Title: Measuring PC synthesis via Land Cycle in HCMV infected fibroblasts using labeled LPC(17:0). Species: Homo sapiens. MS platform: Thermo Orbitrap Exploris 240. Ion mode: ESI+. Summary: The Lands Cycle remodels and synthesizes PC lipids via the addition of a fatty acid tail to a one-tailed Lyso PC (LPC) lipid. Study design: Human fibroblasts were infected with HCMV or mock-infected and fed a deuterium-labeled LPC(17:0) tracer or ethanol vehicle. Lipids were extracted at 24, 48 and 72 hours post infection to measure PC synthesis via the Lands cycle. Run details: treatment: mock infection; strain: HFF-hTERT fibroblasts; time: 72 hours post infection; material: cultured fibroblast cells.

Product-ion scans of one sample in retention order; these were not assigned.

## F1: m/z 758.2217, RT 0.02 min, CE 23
[221.0841, 24] [239.0950, 23] [281.0508, 43] [295.1031, 15]
[299.0617, 100] [355.0695, 52] [359.0279, 48] [415.0360, 43]
[429.0884, 80] [503.1060, 70]

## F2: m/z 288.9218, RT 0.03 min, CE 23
[56.0376, 61] [61.9412, 52] [86.1187, 66] [90.9766, 74]
[115.9080, 48] [202.0669, 100] [220.9340, 70] [282.9312, 51]

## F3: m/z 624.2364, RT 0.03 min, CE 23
[128.8866, 92] [151.0787, 94] [239.0951, 83] [333.2427, 100]

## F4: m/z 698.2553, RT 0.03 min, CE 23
[117.1310, 38] [143.0102, 31] [239.0948, 55] [295.1040, 100]
[369.1222, 73]

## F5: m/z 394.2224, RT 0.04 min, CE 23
[50.9256, 83] [69.9887, 100] [110.9725, 96] [135.0096, 91]
[148.9095, 85] [225.2474, 91] [302.9287, 97] [349.0261, 84]

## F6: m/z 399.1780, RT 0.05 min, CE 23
[56.6439, 3] [60.7940, 4] [66.6602, 4] [70.7183, 3]
[79.1473, 4] [204.5045, 4] [345.5287, 4] [399.1778, 100]

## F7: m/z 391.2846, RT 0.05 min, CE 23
[63.6044, 63] [87.3373, 66] [88.9781, 100] [116.2980, 59]
[118.7346, 58] [157.8130, 51] [159.6211, 60] [214.3036, 65]
[353.6327, 66]

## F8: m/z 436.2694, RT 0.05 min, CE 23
[51.1725, 92] [52.2690, 91] [90.8546, 95] [236.8738, 100]

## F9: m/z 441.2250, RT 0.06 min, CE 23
[80.0847, 5] [140.1409, 5] [179.8961, 5] [441.2248, 100]

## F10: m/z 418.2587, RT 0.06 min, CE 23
[54.0644, 99] [87.0007, 98] [102.1308, 99] [337.3594, 100]

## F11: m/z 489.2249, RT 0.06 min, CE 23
[162.1456, 10] [273.1126, 10] [277.6997, 10] [308.7437, 10]
[325.7484, 9] [327.0844, 10] [350.3224, 10] [489.2245, 100]

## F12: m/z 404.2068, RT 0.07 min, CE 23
[54.0301, 100] [189.1887, 90] [224.8232, 92] [339.2306, 98]

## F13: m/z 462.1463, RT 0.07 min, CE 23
[51.6462, 96] [52.3903, 100] [56.3525, 87] [66.9109, 100]
[71.0428, 97] [85.0981, 91] [357.4541, 94]

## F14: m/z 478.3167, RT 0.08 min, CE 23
[64.9795, 91] [101.9319, 95] [223.0468, 89] [238.0354, 93]
[262.8705, 100] [353.0417, 95]

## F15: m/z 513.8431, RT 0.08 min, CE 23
[55.0020, 77] [56.8945, 92] [57.0153, 77] [64.9921, 92]
[69.8978, 97] [74.0567, 83] [109.9242, 87] [207.1889, 100]
[289.1287, 82] [498.1334, 93]

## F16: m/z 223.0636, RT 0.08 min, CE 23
[86.8725, 18] [166.1334, 13] [167.8359, 17] [207.1097, 18]
[223.0635, 100]

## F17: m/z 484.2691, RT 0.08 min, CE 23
[55.9632, 50] [65.4512, 56] [69.5919, 61] [72.8671, 61]
[156.2745, 45] [353.4558, 55] [419.6661, 59] [484.2719, 100]

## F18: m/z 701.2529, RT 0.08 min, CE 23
[79.9503, 88] [82.0345, 81] [88.9781, 95] [104.1274, 81]
[195.7738, 88] [308.9492, 84] [464.8866, 90] [629.4117, 100]

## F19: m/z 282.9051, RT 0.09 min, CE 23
[65.1654, 85] [80.1738, 90] [80.4543, 92] [113.2320, 78]
[207.6342, 100] [216.2390, 80]

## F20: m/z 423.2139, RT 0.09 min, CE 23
[127.8435, 11] [142.0260, 10] [156.8249, 8] [174.1791, 8]
[346.3391, 9] [423.2138, 100]

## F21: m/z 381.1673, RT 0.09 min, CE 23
[52.4701, 9] [75.3700, 9] [78.5913, 9] [90.6497, 8]
[103.2988, 8] [105.2477, 8] [129.5638, 9] [158.5262, 9]
[265.9710, 8] [381.1674, 100]

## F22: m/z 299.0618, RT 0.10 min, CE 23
[191.0124, 68] [225.1278, 97] [289.3024, 71] [299.0627, 100]

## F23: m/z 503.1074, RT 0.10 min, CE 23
[87.9808, 21] [119.9649, 19] [167.0549, 30] [191.9108, 20]
[240.2672, 20] [281.0513, 37] [299.0615, 100] [378.8291, 19]
[415.0367, 68] [434.9424, 22]

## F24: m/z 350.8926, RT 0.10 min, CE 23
[53.9199, 49] [90.9767, 100] [92.8683, 43] [245.9490, 58]
[282.9054, 75] [300.2446, 58] [308.0232, 51] [322.0957, 52]
[332.2258, 52]

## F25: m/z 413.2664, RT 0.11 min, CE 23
[57.9712, 20] [82.0345, 18] [181.8041, 20] [413.2656, 100]

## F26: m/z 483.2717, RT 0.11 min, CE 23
[120.0225, 16] [126.0554, 16] [131.9573, 18] [153.8131, 16]
[483.2712, 100]

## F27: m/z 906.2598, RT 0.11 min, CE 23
[105.0844, 52] [149.8851, 54] [150.0270, 51] [202.0889, 100]
[402.3872, 58] [436.3652, 62] [578.4591, 55] [607.0168, 57]

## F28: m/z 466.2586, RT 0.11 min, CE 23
[51.0765, 74] [58.9842, 100] [204.2140, 76] [374.8860, 85]

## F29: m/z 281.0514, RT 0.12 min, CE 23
[81.7865, 61] [87.3061, 51] [92.7221, 67] [106.0569, 53]
[126.4031, 61] [221.7325, 56] [222.2411, 52] [225.6086, 59]
[281.0522, 100]

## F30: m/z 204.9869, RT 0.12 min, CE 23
[159.9727, 13] [204.9874, 100]

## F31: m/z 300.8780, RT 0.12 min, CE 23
[64.8822, 63] [142.0274, 52] [202.0658, 100] [202.0891, 94]
[298.0114, 53]

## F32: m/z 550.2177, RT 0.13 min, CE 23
[83.1181, 88] [95.0442, 78] [142.8435, 100] [251.1232, 76]
[339.0624, 75] [421.0922, 95] [440.7545, 95]

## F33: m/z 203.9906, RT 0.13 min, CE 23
[57.0771, 17] [96.0570, 16] [191.8606, 17] [203.9907, 100]

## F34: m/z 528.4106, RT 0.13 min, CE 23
[96.0926, 93] [119.1142, 92] [218.0393, 98] [225.1165, 100]

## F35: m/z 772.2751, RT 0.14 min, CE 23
[485.1740, 79] [500.2662, 81] [625.3608, 100] [704.4285, 89]

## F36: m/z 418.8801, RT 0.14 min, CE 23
[74.3049, 71] [90.3676, 92] [91.5350, 82] [168.2867, 75]
[168.7547, 74] [204.7980, 75] [211.7154, 82] [215.7443, 79]
[222.3578, 78] [228.9372, 100]

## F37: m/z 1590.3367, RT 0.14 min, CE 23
[158.1287, 72] [164.4978, 84] [218.5528, 94] [462.3397, 85]
[492.0953, 100] [533.7350, 90] [587.3312, 85] [1516.7804, 89]

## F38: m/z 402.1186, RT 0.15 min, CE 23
[55.2603, 86] [55.7614, 87] [58.1602, 91] [66.4841, 88]
[68.4872, 100] [113.2923, 98] [138.8934, 90] [139.9996, 88]
[147.7178, 87] [179.6771, 90]

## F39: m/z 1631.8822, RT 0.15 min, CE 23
[168.2454, 48] [202.0890, 100] [377.4043, 53] [403.6842, 53]
[630.4058, 58] [683.8874, 48] [824.8729, 51] [981.9089, 63]

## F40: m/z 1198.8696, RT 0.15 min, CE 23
[206.2146, 83] [222.0014, 100] [298.6913, 75] [567.3101, 96]
[619.9514, 92]

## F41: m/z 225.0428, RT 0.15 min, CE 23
[103.1355, 30] [225.0426, 100]

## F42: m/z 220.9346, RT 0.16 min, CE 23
[90.9766, 100] [187.1528, 45] [205.7643, 38]

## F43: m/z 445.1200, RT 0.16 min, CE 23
[129.9548, 58] [130.1300, 55] [223.1171, 51] [237.7735, 58]
[303.3059, 58] [359.0280, 100]

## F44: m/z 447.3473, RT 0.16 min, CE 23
[50.8953, 47] [59.0378, 54] [134.0502, 52] [159.9128, 50]
[202.0657, 100] [228.9379, 67] [338.6696, 59] [366.7106, 57]
[393.2850, 51]

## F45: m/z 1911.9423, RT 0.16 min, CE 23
[227.7561, 80] [233.1726, 84] [238.5764, 77] [240.8014, 75]
[253.6098, 83] [875.3959, 92] [932.4138, 83] [1052.7582, 85]
[1185.2882, 86] [1334.4229, 100]

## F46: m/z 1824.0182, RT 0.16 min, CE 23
[173.9958, 86] [206.1618, 100] [209.9116, 93] [236.4622, 99]
[338.8010, 95] [1474.7319, 97]

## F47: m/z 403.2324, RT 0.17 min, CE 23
[62.9053, 85] [89.9175, 100] [138.8460, 77] [150.0547, 77]
[375.9360, 94]

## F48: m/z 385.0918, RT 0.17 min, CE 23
[54.6737, 16] [58.3472, 15] [60.2775, 14] [82.2173, 15]
[278.7357, 15] [299.4149, 15] [385.0918, 100]

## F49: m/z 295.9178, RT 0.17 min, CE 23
[58.3026, 89] [88.6065, 83] [95.2956, 100] [99.8628, 96]
[100.5402, 91] [123.3769, 88] [130.8934, 91]

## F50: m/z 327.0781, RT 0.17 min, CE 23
[56.8009, 32] [72.3999, 35] [94.4009, 42] [115.9022, 33]
[119.1860, 30] [132.5085, 30] [165.6918, 32] [177.4534, 34]
[262.1754, 33] [327.0779, 100]

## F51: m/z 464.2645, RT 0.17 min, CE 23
[71.9102, 91] [93.9799, 99] [313.7381, 90] [318.9015, 100]
[381.6834, 100]

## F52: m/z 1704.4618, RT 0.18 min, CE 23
[161.2177, 85] [165.0890, 95] [166.4222, 87] [196.2708, 83]
[274.0099, 91] [285.2389, 92] [532.1682, 100]

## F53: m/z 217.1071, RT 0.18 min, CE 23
[67.9144, 24] [136.1815, 28] [155.0704, 30] [189.8801, 26]
[202.0891, 50] [217.1067, 100]

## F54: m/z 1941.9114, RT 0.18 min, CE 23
[170.5817, 78] [223.8829, 82] [298.3695, 84] [358.3117, 83]
[576.0468, 81] [779.2856, 100] [808.9504, 78] [845.7117, 94]
[1338.1227, 95]

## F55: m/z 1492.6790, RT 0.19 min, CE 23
[287.9308, 73] [298.9864, 70] [305.2816, 70] [438.4003, 77]
[839.9554, 100]

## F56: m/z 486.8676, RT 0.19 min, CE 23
[55.9913, 73] [79.0424, 67] [171.0556, 100] [171.0651, 73]
[230.0470, 72] [276.9316, 81] [332.7729, 74] [339.9634, 69]
[459.0850, 66] [464.4418, 64]

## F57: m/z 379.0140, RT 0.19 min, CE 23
[57.7128, 96] [72.8317, 71] [75.5094, 76] [80.2903, 98]
[105.2808, 77] [159.1256, 86] [223.6002, 76] [252.6177, 100]
[268.4117, 74] [275.1057, 73]

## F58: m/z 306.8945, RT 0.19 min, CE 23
[55.2509, 87] [56.5473, 93] [62.9567, 100] [132.7701, 93]
[135.8999, 92] [148.2394, 93] [167.3327, 82] [243.0072, 100]

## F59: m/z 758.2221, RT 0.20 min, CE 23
[167.0555, 12] [221.0848, 16] [239.0949, 23] [281.0508, 19]
[299.0617, 100] [355.0700, 40] [359.0283, 36] [415.0369, 28]
[429.0888, 59] [503.1075, 47]

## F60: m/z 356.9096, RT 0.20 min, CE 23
[51.0154, 82] [71.0199, 91] [95.9468, 79] [103.1021, 95]
[258.8532, 100] [287.7137, 87]
